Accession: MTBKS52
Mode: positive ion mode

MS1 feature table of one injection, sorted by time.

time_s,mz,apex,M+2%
944,715.703,2.5e1,-
944,505.457,2.1e1,-
944,498.506,6.9e1,-
944,575.527,6.5e1,-
944,690.703,6.4e1,-
944,645.618,5.1e1,-
944,720.746,3.0e1,-
944,735.739,1.8e1,-
944,110.026,1.7e1,-
945,662.654,9.8e1,-
945,581.580,8.5e1,-
945,112.521,5.7e1,-
945,114.018,1.7e1,-
945,633.614,6.7e1,-
945,642.600,6.4e1,-
945,653.639,4.1e1,-
945,699.671,3.1e1,-
945,516.454,2.9e1,-
945,136.027,2.7e1,-
946,684.642,4.8e1,-
946,714.672,4.0e1,-
946,408.350,2.3e1,-
946,609.617,8.2e1,-
946,703.705,2.6e1,-
947,717.692,2.8e1,-
947,512.512,9.3e1,-
947,537.517,8.1e1,-
947,586.552,7.7e1,-
947,614.564,7.5e1,-
947,468.454,4.1e1,-
947,513.532,3.7e1,-
948,143.966,9.5e1,-
948,698.671,5.1e1,-
948,691.673,4.6e1,-
948,563.540,7.6e1,-
948,663.679,6.3e1,-
948,504.457,3.8e1,-
949,607.597,7.6e1,-
949,113.015,4.8e1,-
949,103.960,3.0e1,-
949,553.552,8.7e1,-
949,551.537,8.7e1,-
949,577.563,8.3e1,-
949,609.625,7.3e1,-
949,631.601,7.0e1,-
949,525.529,6.6e1,-
950,664.666,9.6e1,-
950,595.595,8.4e1,-
950,569.586,7.8e1,-
950,530.469,3.3e1,-
950,436.370,2.9e1,-
950,690.680,7.5e1,-
950,601.559,5.9e1,-
950,523.497,4.7e1,-
951,635.627,6.4e1,-
951,656.615,6.3e1,-
951,673.647,5.5e1,-
951,661.652,5.1e1,-
951,612.529,3.7e1,-
951,165.994,2.4e1,-
951,754.721,2.0e1,-
951,652.655,9.0e1,-
951,472.480,2.6e1,-
951,515.523,2.0e1,-
952,539.530,6.3e1,-
952,682.653,5.9e1,-
952,670.626,5.7e1,-
952,665.694,5.3e1,-
952,639.658,4.7e1,-
952,470.477,3.8e1,-
953,528.554,5.3e1,-
953,677.679,5.3e1,-
953,629.579,4.6e1,-
953,485.356,3.7e1,-
953,674.670,9.0e1,-
953,338.356,8.3e1,-
953,678.682,8.0e1,-
953,642.597,8.0e1,-
953,603.578,6.6e1,-
953,489.384,1.2e1,-
954,651.665,8.0e1,-
954,686.656,6.9e1,-
954,414.276,1.3e1,-
954,621.617,9.9e1,-
954,591.576,8.2e1,-
954,551.540,8.0e1,-
954,226.959,8.0e1,-
954,692.699,7.7e1,-
954,413.280,5.0e1,-
955,486.506,3.4e1,-
955,728.698,3.4e1,-
955,723.737,3.0e1,-
955,494.479,6.6e1,-
955,702.699,6.6e1,-
955,617.589,6.6e1,-
955,141.984,5.2e1,-
955,732.748,3.8e1,-
955,495.503,2.4e1,-
956,706.719,5.3e1,-
956,643.605,5.3e1,-
956,467.459,1.2e1,-
956,508.501,8.5e1,-
956,383.312,5.7e1,-
956,527.244,2.2e1,-
957,510.506,9.8e1,-
957,560.518,9.8e1,-
957,600.564,8.3e1,-
957,546.508,8.1e1,-
957,614.581,8.1e1,-
957,716.721,6.0e1,-
957,597.622,5.3e1,-
957,668.635,5.1e1,-
957,555.627,3.1e1,-
957,658.636,8.6e1,-
957,542.546,5.5e1,-
957,430.918,3.5e1,-
957,285.301,3.2e1,-
957,521.476,3.2e1,-
957,243.888,2.2e1,-
957,110.018,1.4e1,-
958,541.552,6.6e1,-
958,532.475,5.6e1,-
958,492.453,4.2e1,-
958,518.462,4.0e1,-
958,100.015,2.2e1,-
958,761.759,2.0e1,-
958,676.683,8.6e1,-
958,508.489,8.4e1,-
958,498.501,8.2e1,-
958,484.492,6.2e1,-
958,750.753,2.3e1,-
959,730.709,4.5e1,-
959,577.554,7.7e1,-
959,689.688,5.3e1,-
959,776.748,2.7e1,-
959,452.428,2.3e1,-
960,635.622,8.8e1,-
960,595.603,8.3e1,-
960,496.483,8.0e1,-
960,526.536,9.9e1,-
960,674.658,9.5e1,-
961,563.544,8.1e1,-
961,589.552,7.1e1,-
961,716.698,5.8e1,-
961,675.658,7.3e1,-
961,645.600,6.6e1,-
961,558.508,5.4e1,-
961,640.573,5.2e1,-
961,514.546,4.3e1,-
961,113.019,2.7e1,-
962,637.638,7.3e1,-
962,700.674,7.2e1,-
962,549.530,6.0e1,-
962,482.465,5.6e1,-
962,509.490,4.5e1,-
962,629.571,4.4e1,-
962,746.768,2.9e1,-
963,484.498,4.8e1,-
963,671.636,4.5e1,-
963,683.663,3.7e1,-
963,643.591,5.5e1,-
963,691.688,4.4e1,-
963,714.679,4.3e1,-
963,518.480,4.3e1,-
963,730.680,3.8e1,-
963,142.995,2.1e1,-
964,526.529,9.0e1,-
964,603.561,7.4e1,-
964,626.664,4.4e1,-
964,733.709,3.2e1,-
965,619.596,8.5e1,-
965,492.459,4.3e1,-
965,612.520,3.4e1,-
965,743.727,2.2e1,-
965,614.572,8.3e1,-
966,567.573,9.5e1,-
966,586.543,7.8e1,-
966,633.607,9.0e1,-
966,617.578,8.8e1,-
966,672.655,8.2e1,-
966,143.964,5.1e1,-
966,535.506,4.9e1,-
966,265.961,4.2e1,-
966,687.657,4.2e1,-
966,573.516,3.5e1,-
967,146.984,4.2e1,-
967,676.672,9.6e1,-
967,512.522,9.3e1,-
967,563.551,6.9e1,-
967,485.384,2.0e1,-
968,526.537,9.8e1,-
968,577.556,9.3e1,-
968,430.911,4.9e1,-
968,113.017,2.2e1,-
968,369.298,1.4e1,-
968,639.644,7.6e1,-
968,671.643,5.0e1,-
968,689.698,4.5e1,-
968,766.694,1.9e1,-
969,637.643,8.3e1,-
969,656.609,7.3e1,-
969,625.647,6.1e1,-
969,472.477,2.7e1,-
969,505.452,2.0e1,-
969,149.939,1.4e1,-
969,560.512,9.4e1,-
969,700.672,5.6e1,-
969,499.494,3.7e1,-
969,726.686,3.5e1,-
969,742.726,3.1e1,-
970,496.493,6.5e1,-
970,663.648,6.5e1,-
970,728.713,3.7e1,-
970,724.662,3.2e1,-
970,186.991,2.7e1,-
970,129.990,2.1e1,-
970,600.548,7.2e1,-
971,520.496,7.3e1,-
971,718.718,6.2e1,-
971,532.490,5.9e1,-
971,628.586,9.0e1,-
971,704.696,7.0e1,-
971,542.586,4.2e1,-
971,685.629,3.5e1,-
971,521.482,3.3e1,-
972,631.600,6.0e1,-
972,724.798,1.8e1,-
972,737.734,1.6e1,-
972,541.567,5.0e1,-
972,738.684,3.4e1,-
972,545.503,2.4e1,-
972,498.888,2.3e1,-
972,794.748,1.6e1,-
973,651.640,7.2e1,-
973,556.570,6.6e1,-
973,611.633,6.5e1,-
973,730.728,3.8e1,-
973,434.337,3.6e1,-
973,519.453,2.5e1,-
973,567.563,8.6e1,-
973,553.540,7.6e1,-
973,575.532,6.5e1,-
974,526.534,9.6e1,-
974,623.623,9.4e1,-
974,551.536,9.1e1,-
974,563.541,7.9e1,-
974,547.508,4.6e1,-
974,313.239,1.4e1,-
974,672.653,7.8e1,-
974,670.643,5.6e1,-
975,520.487,7.5e1,-
975,158.969,6.7e1,-
975,184.988,5.8e1,-
975,673.652,5.7e1,-
975,143.966,4.9e1,-
975,539.519,4.7e1,-
975,657.621,4.6e1,-
975,146.982,4.1e1,-
975,103.954,3.1e1,-
975,112.517,1.6e1,-
975,614.562,9.5e1,-
975,112.018,9.5e1,-
975,558.506,5.6e1,-
975,480.446,4.1e1,-
975,441.316,3.0e1,-
975,737.753,2.3e1,-
976,593.590,9.7e1,-
976,565.560,9.0e1,-
976,619.600,8.6e1,-
976,642.602,8.2e1,-
976,645.611,7.1e1,-
976,716.715,5.8e1,-
976,693.687,4.6e1,-
976,100.512,3.7e1,-
976,654.613,6.3e1,-
976,734.737,4.8e1,-
976,559.507,4.3e1,-
976,736.705,3.2e1,-
976,111.523,2.7e1,-
976,504.472,2.7e1,-
977,577.550,9.2e1,-
977,587.529,5.1e1,-
977,698.651,4.6e1,-
977,544.484,4.1e1,-
977,658.628,9.8e1,-
977,649.632,7.2e1,-
977,651.668,6.7e1,-
977,561.514,5.3e1,-
977,744.762,2.8e1,-
978,595.599,9.9e1,-
978,139.994,5.7e1,-
978,521.483,5.2e1,-
978,506.472,5.1e1,-
978,701.664,4.6e1,-
978,140.994,2.9e1,-
979,669.621,4.0e1,-
979,530.466,3.7e1,-
979,531.357,1.7e1,-
979,406.337,9.2e1,-
979,631.594,7.3e1,-
979,483.456,2.9e1,-
980,522.506,8.6e1,-
980,560.523,8.2e1,-
980,649.664,7.0e1,-
980,684.643,6.1e1,-
980,693.677,5.4e1,-
980,627.622,3.6e1,-
980,100.509,3.2e1,-
980,565.561,7.3e1,-
980,677.687,6.6e1,-
980,146.988,4.8e1,-
980,492.446,3.3e1,-
981,647.634,7.6e1,-
981,628.584,7.2e1,-
981,653.682,4.8e1,-
982,591.568,9.6e1,-
982,520.493,6.1e1,-
982,713.667,3.7e1,-
982,700.667,6.1e1,-
982,691.666,5.7e1,-
982,733.672,3.9e1,-
982,497.492,3.0e1,-
982,499.501,2.4e1,-
982,456.452,2.1e1,-
983,144.987,9.8e1,-
983,621.609,9.8e1,-
983,663.668,8.7e1,-
983,553.554,8.5e1,-
983,600.550,8.4e1,-
983,637.642,7.2e1,-
983,673.637,6.6e1,-
983,714.702,6.6e1,-
983,561.525,6.1e1,-
983,441.353,5.6e1,-
983,184.998,4.8e1,-
983,690.677,8.3e1,-
983,139.997,3.4e1,-
983,749.749,2.3e1,-
984,676.671,9.2e1,-
984,699.650,5.2e1,-
984,675.680,5.0e1,-
984,668.709,4.3e1,-
984,579.565,9.7e1,-
984,542.564,6.0e1,-
984,617.562,5.9e1,-
984,509.491,4.3e1,-
984,103.958,2.8e1,-
985,565.556,8.6e1,-
985,656.616,6.9e1,-
985,615.561,6.4e1,-
985,558.508,5.1e1,-
985,504.462,3.1e1,-
985,1199.775,2.5e1,-
985,554.426,2.0e1,-
985,567.572,8.8e1,-
985,741.697,2.3e1,-
985,136.023,2.2e1,-
986,645.617,6.9e1,-
986,498.513,5.5e1,-
986,413.278,5.3e1,-
986,338.344,5.0e1,-
986,695.711,4.4e1,-
986,838.841,2.5e1,-
986,651.656,7.9e1,-
986,537.526,7.1e1,-
986,671.631,5.3e1,-
986,492.454,4.7e1,-
986,557.489,3.1e1,-
987,635.626,9.6e1,-
987,522.504,8.6e1,-
987,700.679,7.0e1,-
987,430.910,6.7e1,-
987,508.478,6.6e1,-
987,708.720,5.8e1,-
987,556.572,5.5e1,-
987,129.991,3.1e1,-
988,688.664,9.2e1,-
988,663.666,7.0e1,-
988,540.549,9.5e1,-
988,672.657,8.9e1,-
988,397.330,8.9e1,-
988,659.630,7.0e1,-
988,684.639,6.2e1,-
988,561.513,5.4e1,-
988,699.639,4.5e1,-
989,158.971,8.7e1,-
989,614.563,8.4e1,-
989,535.504,6.0e1,-
989,573.522,4.9e1,-
989,514.528,3.9e1,-
989,637.642,8.1e1,-
989,677.681,7.2e1,-
989,670.637,6.7e1,-
989,430.922,6.7e1,-
989,586.524,6.3e1,-
989,754.699,2.5e1,-
989,771.681,2.4e1,-
990,581.569,9.3e1,-
990,656.606,7.8e1,-
990,696.693,5.6e1,-
